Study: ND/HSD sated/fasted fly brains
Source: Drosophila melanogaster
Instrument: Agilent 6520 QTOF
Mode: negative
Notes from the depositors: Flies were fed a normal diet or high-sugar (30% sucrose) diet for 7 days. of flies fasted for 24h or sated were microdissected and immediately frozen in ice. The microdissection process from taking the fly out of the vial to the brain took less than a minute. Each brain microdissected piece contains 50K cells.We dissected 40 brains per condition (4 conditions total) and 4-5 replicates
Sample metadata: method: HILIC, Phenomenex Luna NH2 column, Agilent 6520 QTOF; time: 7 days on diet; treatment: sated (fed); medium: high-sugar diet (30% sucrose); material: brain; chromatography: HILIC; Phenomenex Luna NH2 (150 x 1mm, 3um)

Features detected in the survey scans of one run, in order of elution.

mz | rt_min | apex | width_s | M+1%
361.007 | 3.71 | 6.9e2 | 30 | -
392.110 | 3.72 | 9.3e2 | 20 | -
703.546 | 3.72 | 8.6e2 | 7 | -
227.200 | 3.72 | 8.4e2 | 53 | -
550.222 | 3.72 | 6.8e2 | 7 | -
669.290 | 3.72 | 6.7e2 | 23 | -
732.586 | 3.74 | 1.5e3 | 19 | 53
356.134 | 3.74 | 1.5e3 | 37 | -
208.934 | 3.74 | 1.2e3 | 30 | -
748.554 | 3.74 | 9.8e2 | 4 | -
820.400 | 3.74 | 9.3e2 | 11 | 50
654.306 | 3.74 | 7.4e2 | 20 | -
473.275 | 3.76 | 1.1e3 | 14 | -
409.263 | 3.77 | 2.1e3 | 12 | 34
156.946 | 3.77 | 1.1e3 | 45 | -
192.902 | 3.77 | 8.9e2 | 59 | -
205.160 | 3.77 | 8.6e2 | 26 | -
323.210 | 3.79 | 1.2e3 | 6 | -
452.451 | 3.79 | 9.6e2 | 6 | -
254.903 | 3.79 | 6.4e2 | 18 | -
653.302 | 3.81 | 1.9e3 | 18 | -
193.054 | 3.81 | 1.0e3 | 40 | -
134.045 | 3.81 | 6.5e2 | 20 | -
395.249 | 3.82 | 1.8e3 | 15 | -
151.058 | 3.82 | 9.4e2 | 30 | -
351.222 | 3.84 | 2.0e3 | 11 | 28
424.241 | 3.84 | 1.3e3 | 14 | -
192.068 | 3.84 | 7.8e2 | 29 | -
426.261 | 3.86 | 1.7e3 | 21 | 36
439.270 | 3.86 | 9.2e2 | 10 | -
768.506 | 3.86 | 7.3e2 | 5 | -
479.482 | 3.87 | 1.5e3 | 16 | 46
233.045 | 3.87 | 8.8e2 | 58 | -
569.268 | 3.87 | 7.6e2 | 15 | -
749.539 | 3.87 | 7.1e2 | 9 | -
665.344 | 3.87 | 7.0e2 | 16 | 61
842.421 | 3.87 | 6.7e2 | 11 | 86
439.275 | 3.89 | 9.8e2 | 15 | -
258.919 | 3.89 | 9.0e2 | 8 | -
186.974 | 3.89 | 7.8e2 | 30 | -
1031.979 | 3.89 | 7.6e2 | 34 | -
513.310 | 3.91 | 2.1e3 | 17 | -
737.228 | 3.91 | 8.5e2 | 14 | -
152.931 | 3.91 | 7.7e2 | 15 | -
719.505 | 3.92 | 1.9e3 | 4 | -
718.525 | 3.92 | 1.4e3 | 22 | -
470.286 | 3.92 | 9.9e2 | 20 | -
971.571 | 3.92 | 7.6e2 | 10 | 55
242.078 | 3.94 | 1.3e3 | 36 | -
689.538 | 3.94 | 1.2e3 | 15 | -
793.503 | 3.94 | 7.6e2 | 20 | -
285.099 | 3.96 | 1.8e3 | 137 | -
557.335 | 3.96 | 1.2e3 | 17 | -
465.446 | 3.96 | 9.8e2 | 8 | -
776.545 | 3.96 | 7.0e2 | 17 | -
285.097 | 3.97 | 1.7e3 | 12 | -
181.071 | 3.97 | 8.5e2 | 45 | -
1034.998 | 3.97 | 6.4e2 | 9 | -
475.356 | 3.99 | 1.5e3 | 18 | -
176.929 | 3.99 | 7.7e2 | 65 | -
449.433 | 3.99 | 7.2e2 | 16 | -
493.463 | 3.99 | 6.8e2 | 6 | -
212.076 | 4.01 | 6.8e2 | 33 | -
254.957 | 4.01 | 6.5e2 | 18 | -
475.247 | 4.02 | 9.6e2 | 17 | -
292.888 | 4.02 | 9.0e2 | 34 | -
308.195 | 4.02 | 8.1e2 | 15 | -
112.985 | 4.02 | 7.1e2 | 26 | -
138.938 | 4.02 | 7.1e2 | 39 | -
194.938 | 4.04 | 2.1e3 | 20 | -
421.403 | 4.04 | 1.8e3 | 29 | 35
368.220 | 4.04 | 1.6e3 | 16 | -
368.975 | 4.04 | 1.0e3 | 16 | -
177.042 | 4.04 | 7.7e2 | 12 | -
129.091 | 4.04 | 6.9e2 | 53 | -
718.515 | 4.06 | 1.8e3 | 18 | -
465.434 | 4.06 | 1.3e3 | 8 | -
443.247 | 4.07 | 7.6e2 | 9 | -
411.380 | 4.11 | 1.5e3 | 12 | -
382.234 | 4.11 | 1.2e3 | 6 | -
387.185 | 4.11 | 1.1e3 | 15 | -
689.525 | 4.11 | 7.8e2 | 9 | -
480.303 | 4.11 | 7.3e2 | 9 | -
475.240 | 4.11 | 6.7e2 | 6 | -
369.213 | 4.11 | 6.4e2 | 8 | -
720.489 | 4.12 | 2.0e3 | 15 | -
411.386 | 4.12 | 1.3e3 | 17 | -
247.049 | 4.12 | 1.0e3 | 15 | -
573.331 | 4.12 | 9.7e2 | 25 | -
412.243 | 4.12 | 8.2e2 | 20 | -
150.936 | 4.12 | 8.1e2 | 23 | -
721.499 | 4.14 | 1.6e3 | 17 | -
499.293 | 4.14 | 1.4e3 | 20 | -
431.212 | 4.14 | 1.2e3 | 18 | -
519.265 | 4.14 | 7.0e2 | 15 | -
113.024 | 4.14 | 6.8e2 | 29 | -
529.304 | 4.16 | 1.5e3 | 19 | 33
419.388 | 4.16 | 7.0e2 | 14 | -
176.044 | 4.17 | 1.9e3 | 177 | -
397.380 | 4.17 | 1.3e3 | 15 | -
543.320 | 4.17 | 9.7e2 | 20 | -
179.056 | 4.17 | 7.7e2 | 5 | -
419.384 | 4.17 | 6.5e2 | 16 | -
194.937 | 4.19 | 1.2e3 | 10 | -
121.030 | 4.19 | 9.9e2 | 20 | -
453.398 | 4.19 | 8.2e2 | 7 | -
227.204 | 4.19 | 8.1e2 | 13 | -
155.949 | 4.19 | 8.1e2 | 12 | -
431.365 | 4.19 | 6.4e2 | 15 | -
513.165 | 4.21 | 1.2e3 | 19 | 39
121.028 | 4.21 | 1.1e3 | 23 | -
437.404 | 4.22 | 1.7e3 | 15 | -
399.229 | 4.22 | 8.6e2 | 5 | -
212.911 | 4.24 | 7.2e2 | 12 | -
251.142 | 4.24 | 6.5e2 | 6 | -
383.358 | 4.26 | 1.5e3 | 9 | -
254.903 | 4.26 | 7.6e2 | 62 | -
438.402 | 4.26 | 7.3e2 | 15 | -
156.947 | 4.27 | 1.1e3 | 71 | -
451.431 | 4.27 | 6.9e2 | 11 | -
517.090 | 4.29 | 1.2e3 | 17 | -
268.149 | 4.31 | 1.6e3 | 20 | -
383.352 | 4.31 | 1.5e3 | 14 | 35
210.920 | 4.32 | 1.2e3 | 14 | -
337.202 | 4.34 | 1.6e3 | 10 | -
463.346 | 4.34 | 1.3e3 | 20 | 46
89.025 | 4.34 | 8.1e2 | 23 | -
281.160 | 4.34 | 7.9e2 | 23 | -
702.543 | 4.34 | 7.2e2 | 22 | -
439.386 | 4.34 | 6.9e2 | 16 | -
326.347 | 4.34 | 6.8e2 | 16 | -
409.376 | 4.36 | 1.4e3 | 9 | -
403.333 | 4.36 | 9.8e2 | 17 | -
247.047 | 4.36 | 9.1e2 | 8 | -
425.142 | 4.36 | 7.3e2 | 10 | -
607.265 | 4.37 | 7.7e2 | 9 | -
383.137 | 4.37 | 7.5e2 | 17 | -
129.091 | 4.37 | 6.4e2 | 17 | -
477.167 | 4.39 | 9.8e2 | 17 | -
425.366 | 4.39 | 7.6e2 | 18 | -
577.123 | 4.41 | 9.4e2 | 15 | 48
689.552 | 4.41 | 8.4e2 | 19 | -
328.186 | 4.42 | 1.9e3 | 13 | -
365.342 | 4.44 | 2.0e3 | 21 | -
342.114 | 4.44 | 1.2e3 | 9 | -
305.205 | 4.44 | 1.0e3 | 13 | -
443.149 | 4.44 | 6.4e2 | 13 | -
363.090 | 4.46 | 7.3e2 | 11 | -
409.371 | 4.47 | 1.6e3 | 15 | -
337.197 | 4.47 | 1.2e3 | 7 | -
397.328 | 4.47 | 9.3e2 | 7 | -
355.322 | 4.47 | 7.6e2 | 8 | -
379.085 | 4.47 | 6.8e2 | 6 | -
435.313 | 4.49 | 1.5e3 | 18 | -
667.299 | 4.49 | 1.1e3 | 19 | 49
251.136 | 4.49 | 8.9e2 | 15 | -
310.170 | 4.49 | 8.2e2 | 16 | -
718.528 | 4.51 | 6.4e2 | 33 | -
654.289 | 4.52 | 7.8e2 | 22 | -
563.109 | 4.54 | 1.3e3 | 21 | -
314.170 | 4.56 | 1.9e3 | 22 | 31
337.190 | 4.57 | 9.8e2 | 13 | -
395.149 | 4.57 | 9.3e2 | 17 | -
691.976 | 4.59 | 8.9e2 | 47 | -
216.037 | 4.59 | 6.7e2 | 19 | -
653.286 | 4.61 | 1.7e3 | 27 | -
564.112 | 4.61 | 8.1e2 | 9 | -
181.070 | 4.61 | 7.3e2 | 19 | -
397.333 | 4.64 | 1.0e3 | 14 | -
326.309 | 4.64 | 6.4e2 | 9 | -
184.018 | 4.66 | 1.2e3 | 17 | -
337.310 | 4.66 | 1.1e3 | 18 | -
381.347 | 4.66 | 1.1e3 | 12 | -
177.040 | 4.66 | 7.0e2 | 18 | -
197.022 | 4.67 | 8.1e2 | 11 | -
617.286 | 4.67 | 7.9e2 | 10 | -
324.172 | 4.67 | 7.0e2 | 17 | -
247.047 | 4.69 | 1.4e3 | 17 | -
194.939 | 4.71 | 1.7e3 | 75 | -
210.918 | 4.71 | 1.5e3 | 49 | -
193.054 | 4.71 | 1.3e3 | 62 | -
258.919 | 4.71 | 1.1e3 | 7 | -
549.092 | 4.71 | 8.4e2 | 17 | -
397.229 | 4.71 | 7.8e2 | 11 | -
135.968 | 4.71 | 7.0e2 | 10 | -
407.284 | 4.72 | 8.2e2 | 17 | -
342.110 | 4.74 | 1.6e3 | 24 | -
199.169 | 4.74 | 7.9e2 | 27 | -
326.314 | 4.74 | 6.4e2 | 6 | -
639.269 | 4.76 | 1.5e3 | 23 | 42
745.539 | 4.76 | 8.9e2 | 18 | -
313.301 | 4.76 | 7.4e2 | 9 | -
756.589 | 4.76 | 6.5e2 | 28 | -
451.132 | 4.76 | 6.4e2 | 23 | -
617.284 | 4.77 | 9.3e2 | 15 | -
286.910 | 4.81 | 1.2e3 | 35 | -
177.042 | 4.81 | 9.9e2 | 31 | -
310.281 | 4.82 | 7.6e2 | 22 | -
283.140 | 4.84 | 1.1e3 | 15 | -
336.897 | 4.86 | 1.4e3 | 55 | -
